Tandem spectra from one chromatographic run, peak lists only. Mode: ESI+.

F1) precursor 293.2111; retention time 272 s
peak_list <- data.frame(mz = c(55.0549, 67.0548, 69.0705, 71.0861, 79.0547, 81.0703, 83.0860, 91.0546, 93.0702, 95.0495, 95.0859, 99.0808, 105.0700, 107.0494, 107.0858, 111.0807, 119.0857, 121.1013, 131.0856, 133.1011, 135.1164, 149.0961, 151.1116, 159.1166, 161.0959, 163.1115, 177.1271, 293.2102),
  intensity = c(23, 32, 33, 73, 26, 43, 32, 21, 49, 42, 41, 32, 21, 40, 22, 16, 24, 19, 18, 30, 16, 20, 100, 19, 31, 53, 45, 19))

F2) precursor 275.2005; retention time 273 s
peak_list <- data.frame(mz = c(67.0549, 69.0703, 71.0861, 79.0548, 81.0705, 91.0546, 93.0703, 95.0859, 99.0808, 105.0700, 107.0493, 107.0858, 119.0857, 131.0856, 133.1012, 135.1169, 145.1013, 147.1169, 151.1116, 159.1168, 161.0962, 163.1115, 175.1115, 177.1272, 201.1271, 229.1942, 257.1894, 275.2004),
  intensity = c(37, 27, 60, 27, 55, 45, 42, 62, 34, 54, 30, 40, 62, 30, 86, 28, 32, 51, 29, 68, 52, 27, 31, 32, 30, 31, 40, 100))

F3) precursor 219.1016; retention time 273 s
peak_list <- data.frame(mz = c(107.0856, 121.1012, 129.0699, 131.0492, 131.0856, 133.1014, 134.9563, 137.0605, 141.0699, 157.0646, 158.0729, 159.0805, 160.0519, 160.0840, 161.0959, 161.1327, 169.0646, 170.0730, 174.0675, 175.0744, 186.0674, 188.0836, 189.0910, 190.0949, 191.1069, 201.0910, 202.0945, 219.1014),
  intensity = c(3, 3, 15, 3, 27, 3, 2, 2, 18, 17, 7, 31, 3, 3, 4, 2, 15, 5, 46, 11, 13, 3, 100, 9, 4, 39, 4, 42))

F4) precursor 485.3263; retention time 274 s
peak_list <- data.frame(mz = c(95.0859, 105.0701, 107.0858, 109.1016, 119.0857, 121.1014, 133.1010, 135.1171, 147.1168, 159.1166, 161.1327, 173.1325, 175.1481, 187.1481, 189.1634, 191.1431, 205.1588, 215.1431, 233.1534, 269.1909, 403.2997, 421.3105, 422.3138, 439.3221, 440.3235, 449.3078, 467.3159, 468.3190),
  intensity = c(50, 11, 13, 16, 27, 18, 13, 12, 17, 14, 12, 26, 22, 34, 17, 11, 17, 38, 30, 12, 14, 100, 25, 41, 13, 11, 65, 18))

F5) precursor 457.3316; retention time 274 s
peak_list <- data.frame(mz = c(57.0706, 67.0548, 69.0705, 81.0704, 83.0861, 93.0705, 95.0860, 107.0859, 109.1015, 121.1014, 123.1170, 133.1014, 135.1170, 137.1326, 138.1360, 145.1013, 147.1170, 149.1328, 159.1166, 161.1327, 171.1165, 185.1327, 187.1479, 201.1274, 213.1277, 215.1432, 225.1639, 243.1743),
  intensity = c(8, 11, 12, 78, 9, 7, 100, 12, 41, 12, 48, 8, 11, 97, 6, 7, 6, 10, 6, 6, 11, 7, 6, 7, 11, 10, 6, 7))

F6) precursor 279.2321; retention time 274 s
peak_list <- data.frame(mz = c(55.0550, 57.0706, 67.0548, 69.0705, 79.0547, 81.0704, 83.0860, 85.0653, 93.0703, 95.0859, 96.0893, 97.0652, 97.1015, 105.0702, 107.0858, 109.1014, 119.0856, 121.1014, 123.1169, 131.0855, 133.1011, 135.1169, 147.1166, 149.0234, 149.1322, 161.1323, 261.2213, 279.2317),
  intensity = c(10, 20, 71, 29, 16, 100, 19, 7, 33, 97, 7, 10, 11, 9, 29, 53, 12, 32, 22, 8, 12, 26, 13, 17, 10, 8, 13, 9))

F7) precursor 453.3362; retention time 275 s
peak_list <- data.frame(mz = c(81.0705, 93.0704, 95.0859, 105.0703, 107.0861, 109.1015, 114.0916, 119.0858, 121.1015, 133.1012, 135.1169, 145.1014, 147.1163, 149.1327, 159.1165, 161.1320, 171.1171, 173.1327, 175.1482, 185.1323, 187.1485, 189.1643, 199.1483, 201.1637, 203.1796, 205.1590, 213.1644, 215.1795),
  intensity = c(67, 35, 74, 36, 66, 66, 25, 58, 71, 58, 53, 59, 55, 32, 54, 36, 28, 65, 31, 25, 72, 64, 32, 100, 25, 24, 32, 29))

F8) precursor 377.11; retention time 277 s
peak_list <- data.frame(mz = c(167.0339, 287.0859, 300.0587, 301.0653, 314.0399, 315.0453, 315.0822, 316.0506, 316.0878, 317.0596, 318.0689, 328.0536, 329.0580, 330.0683, 331.0760, 332.0836, 343.0765, 344.0846, 345.0594, 346.0641, 347.0663, 348.0693, 359.0746, 360.0802, 361.0869, 362.0896, 363.0919, 377.1131),
  intensity = c(2, 3, 4, 3, 2, 7, 5, 4, 3, 2, 4, 5, 2, 3, 2, 4, 2, 2, 11, 92, 36, 4, 2, 31, 100, 39, 3, 38))

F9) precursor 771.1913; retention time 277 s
peak_list <- data.frame(mz = c(64.0512, 107.0858, 107.1351, 227.2804, 343.0632, 382.0645, 397.0900, 614.5048),
  intensity = c(100, 7, 6, 6, 8, 45, 56, 8))

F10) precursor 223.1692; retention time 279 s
peak_list <- data.frame(mz = c(55.0550, 57.0705, 67.0549, 69.0705, 79.0548, 81.0704, 83.0859, 93.0703, 95.0859, 97.1017, 107.0494, 107.0858, 109.1014, 121.0652, 121.1013, 123.1172, 131.0856, 135.0807, 135.1168, 137.1325, 149.0962, 155.9746, 156.9831, 163.1481, 177.1637, 177.9565, 187.1485, 205.1583),
  intensity = c(23, 14, 56, 39, 32, 92, 21, 55, 100, 12, 14, 65, 50, 13, 91, 16, 17, 13, 43, 38, 16, 36, 12, 19, 67, 26, 17, 34))

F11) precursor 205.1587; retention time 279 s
peak_list <- data.frame(mz = c(67.0548, 69.0705, 79.0547, 81.0704, 91.0545, 93.0703, 95.0495, 95.0859, 105.0701, 107.0493, 107.0858, 109.1014, 113.9640, 117.0700, 119.0856, 121.1013, 123.1172, 131.0855, 133.1013, 135.0805, 135.1167, 137.1326, 145.1010, 149.0960, 161.1324, 177.1634, 187.1480, 205.1585),
  intensity = c(30, 13, 24, 34, 14, 29, 23, 30, 13, 21, 27, 16, 16, 22, 18, 47, 11, 34, 13, 16, 17, 16, 27, 18, 13, 16, 43, 100))

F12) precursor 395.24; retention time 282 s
peak_list <- data.frame(mz = c(57.0704, 67.0549, 81.0703, 85.0649, 95.0857, 96.0809, 98.0967, 99.1000, 107.0854, 109.1013, 133.1013, 182.1539, 183.1568, 187.1475, 195.0986, 294.0915, 311.1170, 312.1206, 395.2402),
  intensity = c(2, 1, 1, 1, 2, 1, 68, 3, 1, 1, 1, 11, 1, 1, 1, 1, 33, 5, 100))

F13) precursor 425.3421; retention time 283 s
peak_list <- data.frame(mz = c(63.9762, 69.0705, 81.0704, 83.0860, 93.0702, 95.0859, 105.0702, 107.0858, 109.1015, 119.0855, 121.1014, 123.1169, 131.0853, 133.1012, 135.1169, 137.1324, 145.1012, 147.1169, 149.1323, 159.1167, 161.1324, 171.1169, 173.1326, 189.1639, 199.1481, 201.1635, 227.1792, 351.3042),
  intensity = c(22, 42, 63, 21, 26, 100, 27, 45, 65, 40, 48, 50, 23, 58, 42, 41, 35, 48, 37, 44, 57, 21, 33, 25, 21, 22, 36, 24))

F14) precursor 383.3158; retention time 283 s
peak_list <- data.frame(mz = c(55.0549, 57.0706, 67.0549, 69.0705, 71.0861, 79.0548, 81.0704, 83.0860, 85.1016, 91.0546, 93.0703, 95.0859, 97.0652, 97.1015, 105.0701, 107.0859, 109.1014, 119.0858, 121.1013, 123.1169, 125.0961, 133.1012, 135.1169, 139.1116, 163.1119, 197.1900, 211.2057, 347.2948),
  intensity = c(20, 44, 49, 33, 39, 19, 88, 33, 32, 12, 36, 100, 14, 39, 14, 26, 41, 18, 48, 16, 14, 16, 23, 17, 14, 19, 24, 22))

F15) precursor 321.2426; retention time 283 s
peak_list <- data.frame(mz = c(69.0704, 81.0702, 93.0704, 95.0859, 105.0701, 107.0861, 109.1013, 119.0854, 121.1012, 123.1170, 131.0854, 133.1012, 135.1173, 137.0961, 143.0853, 145.1009, 151.1116, 152.1149, 153.1273, 159.1167, 171.1166, 175.1114, 227.1795, 257.1899, 267.2100, 285.2213, 303.2325, 321.2421),
  intensity = c(5, 8, 6, 12, 4, 7, 11, 5, 6, 23, 5, 4, 4, 9, 4, 5, 100, 6, 6, 4, 5, 7, 8, 4, 7, 15, 5, 80))

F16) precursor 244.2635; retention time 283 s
peak_list <- data.frame(mz = c(57.0706, 58.0658, 62.0607, 63.8896, 69.0704, 71.0861, 81.0703, 85.1016, 95.0860, 105.0700, 107.0859, 119.0855, 121.1011, 131.0856, 133.1014, 135.1168, 145.1011, 147.1166, 159.1171, 161.1324, 171.1167, 173.1322, 187.1481, 199.1492, 226.2529, 227.2561, 238.8784, 244.2634),
  intensity = c(10, 2, 15, 2, 1, 7, 1, 4, 1, 1, 1, 1, 1, 1, 1, 1, 1, 1, 1, 1, 1, 1, 1, 1, 11, 1, 1, 100))

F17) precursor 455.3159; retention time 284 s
peak_list <- data.frame(mz = c(81.0704, 85.0654, 93.0703, 95.0860, 105.0703, 107.0859, 109.1014, 119.0856, 121.1012, 123.1169, 131.0856, 133.1012, 135.1168, 145.1010, 147.1168, 159.1168, 161.1324, 163.1486, 173.1329, 175.1480, 177.1277, 185.1324, 187.1476, 189.1276, 189.1638, 201.1635, 203.1427, 205.1586),
  intensity = c(34, 42, 27, 76, 30, 51, 56, 57, 69, 29, 26, 69, 48, 64, 56, 71, 59, 30, 37, 30, 31, 100, 47, 31, 44, 44, 83, 40))

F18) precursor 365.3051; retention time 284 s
peak_list <- data.frame(mz = c(55.0549, 57.0706, 64.0540, 67.0549, 69.0705, 71.0861, 79.0548, 81.0704, 83.0860, 85.1017, 91.0549, 93.0703, 95.0859, 97.0650, 97.1015, 105.0702, 107.0858, 109.1015, 119.0857, 121.1012, 123.1167, 125.0962, 133.1011, 135.1168, 145.1015, 147.1170, 208.1804, 347.2949),
  intensity = c(32, 51, 17, 64, 48, 50, 33, 96, 47, 40, 14, 45, 100, 15, 47, 17, 49, 48, 25, 53, 16, 24, 20, 26, 15, 17, 23, 37))

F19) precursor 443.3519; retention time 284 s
peak_list <- data.frame(mz = c(67.0549, 69.0704, 81.0704, 83.0861, 95.0859, 105.0703, 107.0859, 109.1014, 119.0857, 121.1012, 123.1169, 133.1012, 135.1165, 137.1325, 145.1014, 147.1165, 149.1328, 159.1164, 161.1321, 173.1328, 175.1481, 187.1480, 189.1639, 199.1481, 201.1637, 229.1949, 245.1532, 379.3360),
  intensity = c(14, 21, 75, 14, 100, 13, 19, 59, 14, 29, 60, 24, 21, 91, 22, 15, 16, 19, 20, 17, 16, 14, 13, 28, 47, 14, 22, 12))

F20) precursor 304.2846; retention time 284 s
peak_list <- data.frame(mz = c(56.0501, 57.0705, 58.0658, 60.0450, 68.0499, 69.0702, 71.0861, 74.0605, 81.0701, 85.1015, 86.0604, 88.0761, 95.0860, 107.0855, 109.1011, 118.0863, 121.1011, 122.0812, 123.1166, 135.1165, 145.1007, 149.1319, 159.1160, 242.2477, 256.2632, 257.2664, 286.2732, 304.2843),
  intensity = c(15, 11, 12, 4, 2, 2, 7, 24, 2, 3, 4, 13, 4, 2, 2, 9, 2, 24, 2, 2, 2, 2, 2, 2, 100, 11, 6, 81))

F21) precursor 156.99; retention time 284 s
peak_list <- data.frame(mz = c(53.9398, 72.9376, 73.9380, 74.9380, 78.9975, 92.9485, 97.0079, 102.0916, 106.9922, 110.0715, 113.9638, 114.9656, 115.9642, 116.9616, 116.9718, 125.0025, 126.9555, 132.9753, 133.9506, 133.9745, 142.0773, 144.9661, 148.0183, 156.9906),
  intensity = c(2, 3, 1, 28, 6, 10, 16, 2, 35, 3, 3, 2, 100, 1, 1, 53, 3, 1, 1, 23, 1, 1, 1, 1))

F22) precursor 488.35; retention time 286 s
peak_list <- data.frame(mz = c(81.0702, 93.0702, 95.0859, 105.0701, 107.0858, 109.1015, 119.0858, 121.1014, 123.1169, 125.0962, 133.1011, 135.1171, 145.1013, 147.1171, 149.1327, 157.1011, 159.1167, 161.1325, 171.1168, 173.1321, 175.1480, 185.1327, 187.1480, 189.1641, 199.1480, 201.1641, 213.1639, 453.2812),
  intensity = c(50, 19, 76, 34, 100, 47, 45, 60, 18, 67, 52, 28, 31, 45, 18, 19, 44, 34, 22, 37, 29, 25, 39, 29, 25, 38, 23, 18))

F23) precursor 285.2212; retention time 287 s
peak_list <- data.frame(mz = c(69.0705, 81.0704, 93.0701, 95.0859, 107.0856, 109.1016, 119.0857, 121.1013, 133.1013, 145.1014, 147.1167, 155.0857, 157.1011, 159.1167, 163.1481, 169.1013, 171.1169, 173.1326, 183.1172, 185.1325, 197.1324, 211.1481, 225.1635, 227.1793, 239.1788, 267.2105, 268.2137, 285.2209),
  intensity = c(16, 20, 15, 25, 17, 17, 16, 13, 15, 19, 13, 13, 13, 16, 26, 23, 14, 14, 18, 17, 22, 35, 15, 14, 15, 93, 15, 100))

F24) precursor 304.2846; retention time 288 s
peak_list <- data.frame(mz = c(56.0502, 57.0705, 58.0659, 60.0451, 67.0547, 69.0704, 71.0860, 74.0605, 81.0702, 88.0762, 93.0700, 95.0860, 107.0854, 109.1015, 118.0864, 119.0855, 121.1012, 122.0813, 133.1010, 135.1169, 147.1165, 256.2634, 257.2674, 268.2144, 268.2625, 286.2247, 286.2735, 304.2846),
  intensity = c(15, 18, 11, 84, 7, 10, 7, 23, 15, 12, 8, 18, 12, 15, 8, 8, 11, 20, 10, 10, 8, 100, 9, 11, 14, 9, 7, 72))

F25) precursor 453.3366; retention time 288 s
peak_list <- data.frame(mz = c(69.0704, 81.0704, 93.0703, 95.0859, 107.0858, 109.1014, 119.0856, 121.1013, 123.1169, 133.1012, 135.1167, 137.1326, 145.1011, 147.1167, 149.1325, 159.1167, 161.1324, 163.1480, 173.1325, 175.1481, 185.1323, 187.1481, 189.1636, 201.1637, 203.1796, 213.1635, 215.1792, 435.3265),
  intensity = c(33, 54, 38, 100, 91, 76, 54, 71, 41, 52, 54, 31, 34, 41, 45, 50, 49, 35, 37, 52, 35, 51, 41, 68, 33, 31, 38, 31))

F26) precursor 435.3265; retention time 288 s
peak_list <- data.frame(mz = c(69.0705, 81.0704, 95.0860, 105.0703, 107.0859, 109.1014, 119.0857, 121.1013, 123.1171, 133.1013, 135.1169, 145.1012, 147.1168, 159.1170, 161.1330, 163.1481, 173.1323, 175.1482, 177.1639, 185.1328, 187.1483, 189.1639, 199.1482, 201.1639, 213.1639, 215.1792, 389.3205, 435.3254),
  intensity = c(33, 47, 100, 34, 76, 73, 58, 66, 36, 59, 46, 43, 49, 45, 37, 30, 38, 54, 31, 32, 69, 53, 42, 93, 47, 35, 68, 70))

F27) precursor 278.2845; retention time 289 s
peak_list <- data.frame(mz = c(55.0550, 57.0706, 67.0549, 69.0705, 71.0861, 79.0546, 81.0704, 82.0736, 83.0860, 93.0704, 95.0860, 96.0894, 97.1015, 107.0857, 109.1015, 112.1122, 119.0858, 121.1013, 123.1171, 133.1020, 135.1168, 137.1325, 149.0232, 149.1324, 151.1121, 154.1590, 168.1749, 278.2843),
  intensity = c(8, 1, 15, 8, 1, 1, 20, 1, 8, 2, 24, 1, 3, 2, 11, 6, 1, 2, 3, 1, 1, 1, 3, 1, 2, 6, 1, 100))

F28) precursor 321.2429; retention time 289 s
peak_list <- data.frame(mz = c(69.0704, 81.0703, 83.0862, 95.0859, 105.0700, 107.0857, 109.1014, 121.1013, 123.1170, 131.0854, 133.1016, 135.1165, 143.0852, 145.1013, 147.1170, 149.1328, 151.1118, 153.1271, 161.1326, 171.1166, 175.1124, 189.1279, 201.1280, 227.1800, 267.2097, 285.2209, 303.2318, 321.2431),
  intensity = c(27, 27, 18, 52, 22, 23, 33, 19, 34, 24, 34, 18, 19, 32, 11, 11, 100, 21, 11, 32, 17, 20, 11, 35, 37, 86, 24, 80))

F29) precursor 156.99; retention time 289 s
peak_list <- data.frame(mz = c(53.9398, 72.9378, 74.9381, 78.9976, 92.9485, 97.0080, 102.0920, 106.9923, 110.0715, 113.9641, 114.9664, 115.9643, 116.9617, 116.9720, 125.0027, 126.9556, 133.9501, 133.9748, 134.9726, 142.0777, 148.0186, 156.9907),
  intensity = c(2, 2, 29, 5, 10, 16, 1, 34, 3, 3, 2, 100, 1, 2, 50, 3, 1, 22, 1, 2, 1, 2))

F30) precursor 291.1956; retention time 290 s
peak_list <- data.frame(mz = c(55.0550, 57.0706, 67.0548, 69.0704, 79.0546, 81.0704, 85.0652, 93.0703, 95.0496, 95.0859, 107.0496, 107.0861, 109.1013, 111.0807, 119.0858, 121.1014, 123.0806, 135.0802, 135.1168, 137.0962, 145.1012, 163.1119, 165.0910, 179.1062, 207.1374, 245.1901, 273.1838, 291.1942),
  intensity = c(16, 100, 24, 15, 18, 28, 83, 34, 19, 28, 25, 24, 26, 18, 22, 21, 15, 16, 15, 35, 15, 28, 16, 21, 18, 26, 16, 34))

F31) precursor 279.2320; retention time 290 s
peak_list <- data.frame(mz = c(55.0550, 57.0706, 67.0549, 69.0705, 71.0861, 79.0548, 81.0704, 83.0860, 91.0546, 93.0702, 95.0859, 96.0892, 97.1014, 99.0810, 107.0858, 109.1014, 119.0854, 121.1013, 123.1170, 131.0855, 133.1013, 135.1169, 137.1325, 145.1011, 149.0234, 149.1328, 173.1323, 279.2330),
  intensity = c(14, 7, 77, 23, 9, 12, 100, 17, 5, 19, 99, 6, 5, 5, 18, 42, 5, 14, 18, 6, 7, 17, 14, 5, 12, 9, 8, 8))

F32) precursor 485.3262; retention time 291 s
peak_list <- data.frame(mz = c(81.0705, 93.0702, 95.0859, 105.0702, 107.0857, 109.1014, 119.0856, 121.1012, 123.1171, 133.1012, 135.1169, 145.1008, 147.1169, 149.1322, 159.1164, 161.1323, 173.1326, 175.1479, 177.1633, 187.1480, 189.1637, 205.1584, 215.1433, 233.1528, 403.2990, 421.3098, 467.3159, 485.3265),
  intensity = c(11, 10, 100, 9, 26, 25, 23, 22, 12, 19, 16, 14, 18, 9, 12, 14, 13, 13, 12, 32, 15, 19, 13, 15, 9, 16, 23, 36))

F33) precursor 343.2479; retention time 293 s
peak_list <- data.frame(mz = c(55.0550, 57.0342, 57.0706, 67.0548, 69.0705, 71.0861, 81.0704, 83.0860, 85.1017, 93.0703, 95.0859, 97.0652, 97.1016, 107.0858, 109.1015, 111.0806, 111.1171, 121.1013, 123.1171, 125.0962, 133.1012, 135.1169, 139.1117, 149.1324, 153.1275, 205.1955, 223.2051, 240.2323),
  intensity = c(29, 45, 52, 59, 76, 40, 89, 89, 23, 38, 100, 33, 53, 38, 62, 32, 22, 70, 37, 35, 20, 69, 30, 48, 18, 31, 14, 24))

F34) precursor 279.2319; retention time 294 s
peak_list <- data.frame(mz = c(55.0549, 57.0705, 63.8873, 67.0548, 69.0705, 71.0861, 79.0548, 81.0704, 83.0860, 85.1017, 91.0546, 93.0702, 95.0859, 97.1016, 99.0807, 107.0858, 109.1013, 113.0963, 121.1012, 123.1168, 131.0858, 133.1012, 135.1168, 137.1323, 147.1167, 149.0232, 149.1322, 279.2322),
  intensity = c(13, 14, 10, 74, 21, 26, 12, 100, 15, 26, 12, 20, 95, 11, 18, 18, 41, 19, 18, 23, 9, 15, 16, 11, 17, 19, 11, 9))

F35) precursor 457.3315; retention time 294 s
peak_list <- data.frame(mz = c(81.0705, 93.0704, 95.0859, 105.0701, 107.0858, 109.1013, 119.0856, 121.1012, 123.1169, 133.1012, 135.1169, 137.1323, 145.1011, 147.1166, 149.1324, 159.1168, 161.1322, 163.1478, 173.1325, 175.1482, 177.1636, 187.1481, 189.1641, 201.1637, 203.1792, 215.1795, 219.1736, 393.3150),
  intensity = c(27, 20, 70, 20, 46, 38, 45, 52, 25, 32, 35, 24, 25, 28, 40, 23, 30, 35, 28, 45, 25, 100, 31, 41, 21, 21, 21, 25))

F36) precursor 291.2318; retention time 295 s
peak_list <- data.frame(mz = c(55.0548, 57.0705, 67.0548, 69.0704, 81.0703, 83.0859, 93.0702, 95.0858, 97.1013, 105.0699, 107.0856, 109.1013, 119.0857, 121.1014, 123.1169, 133.1011, 135.1169, 137.1321, 145.1012, 147.1165, 149.1324, 161.1322, 163.1480, 175.1482, 189.1642, 245.2261, 246.2292, 255.2097),
  intensity = c(7, 14, 10, 8, 40, 9, 13, 66, 8, 7, 21, 37, 10, 31, 30, 15, 26, 16, 8, 18, 33, 15, 13, 17, 17, 100, 12, 8))

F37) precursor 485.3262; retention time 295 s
peak_list <- data.frame(mz = c(81.0704, 93.0702, 95.0858, 107.0857, 109.1015, 119.0855, 121.1011, 131.0855, 133.1016, 135.1165, 145.1014, 147.1171, 159.1167, 161.1327, 163.1479, 173.1322, 175.1476, 185.1327, 187.1476, 189.1639, 231.1382, 233.1536, 421.3111, 439.3199, 449.3043, 467.3157, 468.3208, 485.3264),
  intensity = c(10, 11, 45, 21, 18, 19, 21, 10, 16, 16, 12, 13, 15, 10, 9, 17, 17, 9, 14, 16, 10, 13, 17, 13, 9, 42, 9, 100))

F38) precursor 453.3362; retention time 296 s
peak_list <- data.frame(mz = c(63.9904, 69.0703, 81.0703, 93.0701, 95.0859, 105.0702, 107.0859, 109.1015, 119.0857, 121.1012, 123.1170, 133.1010, 135.1169, 145.1011, 147.1166, 149.1326, 151.0753, 153.0907, 159.0761, 159.1164, 161.1324, 173.1320, 175.1480, 185.1321, 187.1480, 189.1637, 201.1644, 203.1792),
  intensity = c(22, 19, 31, 20, 62, 23, 56, 46, 31, 52, 21, 33, 33, 25, 30, 22, 100, 27, 44, 34, 33, 27, 26, 19, 34, 23, 24, 19))

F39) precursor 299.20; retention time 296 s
peak_list <- data.frame(mz = c(55.0550, 67.0548, 69.0705, 81.0704, 83.0860, 93.0704, 95.0859, 97.1014, 109.1015, 117.0699, 131.0855, 133.1013, 143.0854, 145.1011, 147.1167, 157.1011, 161.0594, 171.1167, 175.0752, 185.1330, 187.0754, 189.0909, 201.0904, 213.1631, 215.1059, 253.1950, 271.1692, 299.2004),
  intensity = c(36, 34, 30, 35, 66, 22, 51, 24, 24, 39, 61, 22, 46, 52, 28, 28, 51, 34, 56, 25, 65, 58, 22, 22, 25, 45, 84, 100))

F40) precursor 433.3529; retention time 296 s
peak_list <- data.frame(mz = c(55.0549, 57.0706, 67.0548, 69.0705, 71.0861, 79.0545, 81.0704, 83.0858, 85.1017, 93.0702, 95.0859, 97.0651, 97.1015, 105.0703, 107.0857, 109.1014, 119.0856, 121.1014, 123.1171, 131.0857, 133.1011, 135.1168, 139.1116, 147.1170, 149.1325, 153.1271, 173.1321, 361.3109),
  intensity = c(16, 35, 42, 34, 37, 13, 94, 23, 25, 44, 100, 18, 23, 23, 41, 48, 22, 66, 18, 15, 21, 46, 20, 13, 13, 13, 15, 18))

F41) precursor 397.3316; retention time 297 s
peak_list <- data.frame(mz = c(55.0549, 57.0706, 67.0548, 69.0704, 71.0861, 79.0547, 81.0704, 83.0497, 83.0860, 85.1016, 93.0703, 95.0859, 97.0651, 97.1015, 105.0701, 107.0858, 109.1014, 119.0858, 121.1013, 123.1170, 133.1012, 135.1168, 139.1115, 147.1165, 149.1323, 197.1898, 211.2056, 361.3099),
  intensity = c(14, 40, 46, 39, 35, 20, 83, 9, 28, 30, 37, 100, 14, 20, 13, 34, 38, 16, 46, 14, 15, 31, 9, 10, 11, 12, 13, 19))

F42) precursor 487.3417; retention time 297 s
peak_list <- data.frame(mz = c(81.0703, 95.0859, 107.0857, 109.1014, 119.0855, 121.1015, 133.1013, 135.1167, 147.1170, 149.1325, 159.1166, 161.1325, 173.1326, 175.1480, 187.1483, 189.1638, 193.1589, 199.1481, 215.1431, 217.1588, 285.0792, 405.3152, 423.3267, 433.2403, 433.3097, 451.2506, 451.3201, 487.3455),
  intensity = c(21, 44, 29, 30, 43, 44, 33, 32, 21, 22, 20, 47, 23, 100, 63, 67, 26, 28, 47, 29, 20, 41, 21, 32, 53, 20, 53, 47))

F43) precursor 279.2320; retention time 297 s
peak_list <- data.frame(mz = c(55.0549, 57.0706, 67.0549, 69.0704, 71.0861, 79.0545, 81.0703, 83.0859, 85.1017, 91.0544, 93.0703, 95.0859, 97.0651, 97.1017, 99.0808, 105.0703, 107.0859, 109.1014, 119.0858, 121.1012, 123.1169, 133.1008, 135.1166, 137.1324, 147.1166, 149.0232, 149.1322, 250.2523),
  intensity = c(18, 31, 73, 34, 15, 17, 100, 23, 11, 13, 35, 87, 9, 15, 9, 12, 26, 50, 12, 29, 17, 14, 20, 12, 14, 38, 11, 9))

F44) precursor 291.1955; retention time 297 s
peak_list <- data.frame(mz = c(67.0548, 71.0861, 79.0548, 81.0339, 81.0704, 83.0861, 91.0546, 93.0702, 95.0496, 95.0859, 99.0808, 105.0703, 107.0494, 107.0857, 119.0858, 131.0856, 133.1013, 141.0910, 145.1011, 149.0961, 151.1117, 175.1115, 177.0907, 179.1065, 193.1222, 245.1895, 273.1849, 291.1947),
  intensity = c(10, 100, 10, 8, 16, 8, 8, 11, 21, 26, 77, 9, 16, 17, 8, 12, 9, 10, 8, 10, 25, 19, 15, 13, 32, 19, 10, 21))

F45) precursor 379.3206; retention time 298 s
peak_list <- data.frame(mz = c(55.0549, 57.0706, 67.0549, 69.0705, 71.0861, 79.0548, 81.0704, 83.0860, 85.1016, 93.0702, 95.0859, 97.0650, 97.1015, 105.0702, 107.0857, 109.1014, 119.0857, 121.1012, 123.1170, 131.0854, 133.1012, 135.1167, 139.1116, 145.1015, 147.1167, 149.1319, 159.1167, 361.3105),
  intensity = c(18, 42, 51, 44, 42, 27, 98, 27, 22, 54, 100, 15, 19, 19, 42, 34, 19, 57, 14, 11, 17, 36, 14, 11, 9, 13, 11, 24))

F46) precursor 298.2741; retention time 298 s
peak_list <- data.frame(mz = c(55.0549, 56.0502, 57.0705, 60.0451, 67.0548, 69.0705, 71.0861, 79.0547, 81.0704, 82.0657, 83.0860, 91.0547, 93.0703, 95.0859, 97.1015, 105.0703, 107.0857, 109.1013, 119.0857, 121.1014, 123.1171, 133.1012, 135.1168, 147.1165, 250.2523, 262.2525, 280.2632, 281.2656),
  intensity = c(31, 24, 18, 14, 74, 53, 13, 33, 89, 20, 41, 17, 39, 78, 34, 17, 35, 41, 21, 33, 13, 19, 23, 14, 34, 20, 100, 14))

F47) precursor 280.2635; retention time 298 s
peak_list <- data.frame(mz = c(55.0550, 56.0502, 57.0706, 58.0294, 67.0548, 69.0705, 71.0861, 79.0547, 81.0704, 82.0657, 83.0860, 91.0546, 93.0702, 94.0655, 95.0859, 97.1015, 100.0761, 105.0701, 107.0859, 109.1014, 119.0857, 121.1012, 123.1169, 133.1012, 135.1168, 250.2530, 262.2527, 280.2632),
  intensity = c(25, 18, 17, 11, 84, 52, 14, 32, 100, 17, 31, 16, 31, 11, 89, 17, 10, 14, 18, 37, 13, 22, 14, 11, 15, 25, 18, 95))

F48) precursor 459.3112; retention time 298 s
peak_list <- data.frame(mz = c(69.0705, 81.0703, 83.0858, 93.0703, 95.0859, 99.0807, 107.0859, 109.1014, 119.0857, 121.1013, 123.1170, 127.1119, 133.1013, 135.1168, 137.1324, 145.1011, 147.1166, 149.1324, 159.1163, 161.1325, 163.1479, 173.1322, 175.1480, 177.1638, 181.0581, 189.1639, 203.1795, 395.2932),
  intensity = c(15, 39, 15, 26, 100, 13, 48, 82, 48, 69, 29, 28, 32, 42, 25, 20, 32, 27, 18, 24, 19, 15, 14, 55, 18, 17, 19, 13))

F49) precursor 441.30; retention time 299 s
peak_list <- data.frame(mz = c(69.0704, 81.0704, 83.0861, 93.0703, 95.0859, 105.0700, 107.0858, 109.1014, 119.0856, 121.1013, 123.1169, 133.1013, 135.1169, 137.1327, 145.1012, 147.1167, 149.1325, 161.1325, 163.1482, 175.1481, 177.1640, 187.1481, 189.1637, 190.1670, 191.1801, 192.1831, 203.1795, 204.1831),
  intensity = c(19, 38, 18, 26, 100, 17, 75, 69, 39, 76, 30, 45, 49, 18, 24, 70, 37, 67, 23, 23, 26, 15, 67, 17, 26, 19, 52, 36))

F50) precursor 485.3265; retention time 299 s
peak_list <- data.frame(mz = c(63.9912, 95.0859, 105.0701, 107.0854, 109.1014, 119.0857, 121.1013, 123.1168, 133.1012, 135.1167, 147.1168, 159.1166, 161.1325, 173.1324, 175.1482, 187.1480, 189.1639, 203.1429, 217.1588, 221.1535, 249.1475, 403.2997, 421.3107, 439.3209, 449.3052, 467.3156, 468.3192, 485.3267),
  intensity = c(6, 12, 5, 5, 5, 6, 7, 8, 7, 5, 4, 4, 5, 9, 13, 5, 5, 7, 6, 14, 9, 5, 7, 10, 5, 36, 9, 100))

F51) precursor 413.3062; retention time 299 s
peak_list <- data.frame(mz = c(63.8908, 69.0704, 81.0703, 93.0702, 95.0859, 105.0701, 107.0858, 109.1013, 119.0857, 121.1014, 123.1169, 133.1011, 135.1167, 137.1325, 145.1011, 147.1168, 149.1326, 159.1167, 161.1324, 163.1479, 173.1325, 175.1479, 177.1637, 187.1480, 189.1635, 201.1634, 203.1792, 205.1582),
  intensity = c(21, 12, 29, 19, 57, 15, 51, 37, 31, 45, 17, 34, 33, 11, 18, 45, 26, 18, 100, 14, 15, 18, 17, 20, 34, 13, 19, 18))

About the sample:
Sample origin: Euphorbiaceae
Mass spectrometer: Q-Exactive Plus
Preparation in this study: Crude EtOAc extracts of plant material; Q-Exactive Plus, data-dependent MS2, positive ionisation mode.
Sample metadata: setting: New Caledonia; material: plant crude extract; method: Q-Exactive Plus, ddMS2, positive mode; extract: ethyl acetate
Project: New Caledonian Euphorbiaceae part1
Tags: euphorbiaceae, new-caledonia
